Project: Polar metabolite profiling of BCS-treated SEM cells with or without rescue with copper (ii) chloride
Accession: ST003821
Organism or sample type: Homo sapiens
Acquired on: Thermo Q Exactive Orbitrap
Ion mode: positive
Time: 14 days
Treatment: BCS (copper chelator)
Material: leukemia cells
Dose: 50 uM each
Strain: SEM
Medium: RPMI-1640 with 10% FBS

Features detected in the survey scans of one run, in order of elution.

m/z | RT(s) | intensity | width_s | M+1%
95.060 | 494 | 1.3e5 | 114 | -
313.175 | 494 | 1.2e5 | 22 | -
305.001 | 495 | 7.9e5 | 10 | -
501.053 | 495 | 7.6e5 | 12 | -
130.050 | 495 | 7.1e5 | 19 | -
285.046 | 495 | 7.0e5 | 12 | -
179.040 | 495 | 6.5e5 | 12 | -
275.087 | 495 | 6.3e5 | 12 | -
173.044 | 495 | 6.2e5 | 9 | -
707.070 | 495 | 5.9e5 | 12 | -
263.000 | 495 | 5.7e5 | 10 | -
173.008 | 495 | 4.4e5 | 6 | -
450.046 | 495 | 4.3e5 | 10 | -
111.044 | 495 | 4.2e5 | 7 | -
287.043 | 495 | 4.0e5 | 10 | -
382.999 | 495 | 3.8e5 | 9 | -
84.044 | 495 | 3.7e5 | 21 | -
721.050 | 495 | 3.7e5 | 10 | -
167.034 | 495 | 3.7e5 | 10 | -
395.045 | 495 | 3.6e5 | 12 | -
164.055 | 495 | 3.5e5 | 22 | -
315.069 | 495 | 3.2e5 | 16 | -
326.088 | 495 | 3.2e5 | 18 | -
322.008 | 495 | 3.1e5 | 9 | -
300.994 | 495 | 3.0e5 | 9 | -
230.066 | 495 | 2.9e5 | 22 | -
552.060 | 495 | 2.7e5 | 12 | -
172.116 | 495 | 2.6e5 | 62 | -
79.229 | 495 | 2.6e5 | 10 | -
174.076 | 495 | 2.4e5 | 56 | -
206.066 | 495 | 2.4e5 | 39 | -
335.015 | 495 | 2.4e5 | 9 | -
554.053 | 495 | 2.3e5 | 9 | -
553.059 | 495 | 2.3e5 | 9 | -
229.957 | 495 | 2.1e5 | 9 | -
195.061 | 495 | 2.1e5 | 12 | -
79.450 | 495 | 1.9e5 | 10 | -
344.040 | 495 | 1.9e5 | 7 | -
262.003 | 495 | 1.8e5 | 6 | -
383.216 | 495 | 1.8e5 | 21 | -
127.039 | 495 | 1.7e5 | 9 | -
145.061 | 495 | 1.7e5 | 24 | -
160.024 | 495 | 1.7e5 | 9 | -
350.107 | 495 | 1.6e5 | 19 | -
289.041 | 495 | 1.6e5 | 7 | -
221.113 | 495 | 1.5e5 | 24 | -
347.096 | 495 | 1.5e5 | 9 | -
662.057 | 495 | 1.5e5 | 9 | -
170.045 | 495 | 1.4e5 | 9 | -
178.035 | 495 | 1.4e5 | 22 | -
127.050 | 495 | 1.2e5 | 21 | -
87.044 | 495 | 1.2e5 | 15 | -
190.071 | 497 | 7.6e5 | 19 | -
239.139 | 497 | 7.4e5 | 22 | 17
90.055 | 497 | 7.3e5 | 10 | -
208.082 | 497 | 6.8e5 | 13 | -
359.012 | 497 | 6.8e5 | 7 | -
177.043 | 497 | 6.7e5 | 12 | -
391.052 | 497 | 6.7e5 | 12 | -
393.049 | 497 | 6.1e5 | 12 | -
259.043 | 497 | 6.1e5 | 9 | -
147.065 | 497 | 5.9e5 | 7 | -
146.045 | 497 | 5.8e5 | 9 | -
156.029 | 497 | 5.6e5 | 9 | -
312.092 | 497 | 5.5e5 | 7 | -
174.040 | 497 | 5.4e5 | 21 | -
442.058 | 497 | 5.4e5 | 12 | -
360.967 | 497 | 5.4e5 | 7 | -
143.034 | 497 | 5.1e5 | 10 | -
200.113 | 497 | 4.9e5 | 7 | -
210.061 | 497 | 4.9e5 | 6 | -
185.044 | 497 | 4.8e5 | 12 | -
263.076 | 497 | 4.6e5 | 9 | -
248.076 | 497 | 4.6e5 | 10 | -
275.076 | 497 | 4.5e5 | 9 | -
293.098 | 497 | 4.5e5 | 10 | -
149.044 | 497 | 4.4e5 | 6 | -
293.039 | 497 | 4.2e5 | 9 | -
233.066 | 497 | 4.1e5 | 12 | -
197.045 | 497 | 4.1e5 | 9 | -
283.050 | 497 | 3.8e5 | 12 | -
503.050 | 497 | 3.7e5 | 10 | -
215.055 | 497 | 3.6e5 | 12 | -
283.078 | 497 | 3.6e5 | 9 | -
157.049 | 497 | 3.6e5 | 9 | -
140.034 | 497 | 3.6e5 | 10 | -
418.960 | 497 | 3.5e5 | 9 | -
287.059 | 497 | 3.4e5 | 6 | -
192.065 | 497 | 3.2e5 | 7 | -
308.097 | 497 | 3.0e5 | 9 | -
389.055 | 497 | 3.0e5 | 10 | -
276.071 | 497 | 3.0e5 | 13 | -
185.027 | 497 | 2.9e5 | 10 | -
231.049 | 497 | 2.9e5 | 12 | -
254.086 | 497 | 2.8e5 | 10 | -
125.035 | 497 | 2.7e5 | 10 | -
181.037 | 497 | 2.7e5 | 9 | -
191.066 | 497 | 2.6e5 | 13 | -
260.076 | 497 | 2.6e5 | 21 | -
355.063 | 497 | 2.5e5 | 13 | -
495.062 | 497 | 2.5e5 | 12 | -
367.004 | 497 | 2.4e5 | 7 | -
234.061 | 497 | 2.3e5 | 7 | -
353.098 | 497 | 2.3e5 | 6 | -
296.097 | 497 | 2.3e5 | 10 | -
285.071 | 497 | 2.2e5 | 10 | -
79.007 | 497 | 2.2e5 | 10 | -
366.974 | 497 | 2.2e5 | 9 | -
162.040 | 497 | 2.1e5 | 7 | -
208.045 | 497 | 2.1e5 | 6 | -
338.341 | 497 | 2.1e5 | 7 | -
268.103 | 497 | 2.1e5 | 7 | -
176.055 | 497 | 2.1e5 | 16 | -
266.087 | 497 | 2.0e5 | 12 | -
103.039 | 497 | 2.0e5 | 10 | -
139.039 | 497 | 2.0e5 | 9 | -
322.076 | 497 | 2.0e5 | 15 | -
113.023 | 497 | 1.9e5 | 6 | -
121.028 | 497 | 1.9e5 | 21 | -
85.028 | 497 | 1.7e5 | 6 | -
605.061 | 497 | 1.7e5 | 7 | -
406.130 | 497 | 1.7e5 | 13 | -
168.069 | 497 | 1.6e5 | 22 | -
216.050 | 497 | 1.5e5 | 18 | -
112.087 | 497 | 1.5e5 | 27 | -
142.086 | 497 | 1.5e5 | 155 | -
309.041 | 497 | 1.4e5 | 9 | -
289.031 | 497 | 1.4e5 | 16 | -
274.056 | 497 | 1.4e5 | 10 | -
276.195 | 497 | 1.4e5 | 25 | -
232.044 | 497 | 1.4e5 | 12 | -
117.070 | 497 | 1.3e5 | 13 | -
255.048 | 497 | 1.3e5 | 9 | -
213.039 | 497 | 1.2e5 | 6 | -
227.055 | 498 | 7.9e5 | 7 | -
155.034 | 498 | 7.2e5 | 10 | -
245.065 | 498 | 7.1e5 | 9 | -
278.086 | 498 | 6.6e5 | 10 | -
170.129 | 498 | 6.4e5 | 18 | -
166.071 | 498 | 5.2e5 | 25 | -
209.044 | 498 | 5.0e5 | 7 | -
262.092 | 498 | 4.7e5 | 19 | -
263.087 | 498 | 4.6e5 | 18 | -
292.102 | 498 | 4.5e5 | 10 | -
168.077 | 498 | 3.6e5 | 13 | -
215.066 | 498 | 3.6e5 | 12 | -
293.010 | 498 | 3.3e5 | 12 | -
246.061 | 498 | 3.2e5 | 7 | -
287.075 | 498 | 3.1e5 | 6 | -
142.050 | 498 | 3.1e5 | 25 | -
294.082 | 498 | 2.9e5 | 21 | -
264.071 | 498 | 2.7e5 | 21 | -
221.065 | 498 | 2.6e5 | 10 | -
184.073 | 498 | 2.3e5 | 13 | -
375.089 | 498 | 2.3e5 | 10 | -
273.058 | 498 | 2.3e5 | 27 | -
342.102 | 498 | 2.2e5 | 10 | -
138.055 | 498 | 2.2e5 | 15 | -
331.065 | 498 | 2.2e5 | 10 | -
272.075 | 498 | 2.1e5 | 19 | -
434.934 | 498 | 2.0e5 | 9 | -
150.076 | 498 | 1.9e5 | 24 | -
151.039 | 498 | 1.9e5 | 7 | -
147.076 | 498 | 1.8e5 | 18 | -
297.058 | 498 | 1.8e5 | 10 | -
216.087 | 498 | 1.8e5 | 19 | -
144.066 | 498 | 1.7e5 | 43 | -
413.125 | 498 | 1.7e5 | 7 | -
305.058 | 498 | 1.7e5 | 19 | -
161.056 | 498 | 1.6e5 | 6 | -
201.040 | 498 | 1.6e5 | 9 | -
317.047 | 498 | 1.5e5 | 7 | -
301.053 | 498 | 1.5e5 | 28 | -
154.086 | 498 | 1.5e5 | 24 | -
250.988 | 498 | 1.5e5 | 10 | -
311.179 | 498 | 1.4e5 | 9 | -
261.072 | 498 | 1.4e5 | 6 | -
371.059 | 498 | 1.3e5 | 7 | -
302.086 | 498 | 1.0e5 | 24 | -
188.055 | 498 | 9.9e4 | 16 | -
212.056 | 500 | 6.6e5 | 10 | -
202.071 | 500 | 6.5e5 | 19 | -
199.071 | 500 | 6.1e5 | 12 | -
319.041 | 500 | 5.0e5 | 10 | -
258.058 | 500 | 4.4e5 | 15 | -
238.092 | 500 | 3.5e5 | 30 | -
243.048 | 500 | 3.5e5 | 19 | -
118.050 | 500 | 2.9e5 | 15 | -
180.087 | 500 | 2.9e5 | 18 | -
181.061 | 500 | 2.6e5 | 10 | -
197.056 | 500 | 2.5e5 | 21 | -
194.085 | 500 | 2.5e5 | 22 | -
147.040 | 500 | 2.4e5 | 6 | -
174.998 | 500 | 2.3e5 | 9 | -
384.148 | 500 | 2.2e5 | 10 | -
100.039 | 500 | 2.0e5 | 10 | -
289.053 | 500 | 1.7e5 | 4 | -
154.050 | 500 | 1.7e5 | 22 | -
175.071 | 500 | 1.6e5 | 28 | -
194.102 | 500 | 1.4e5 | 50 | -
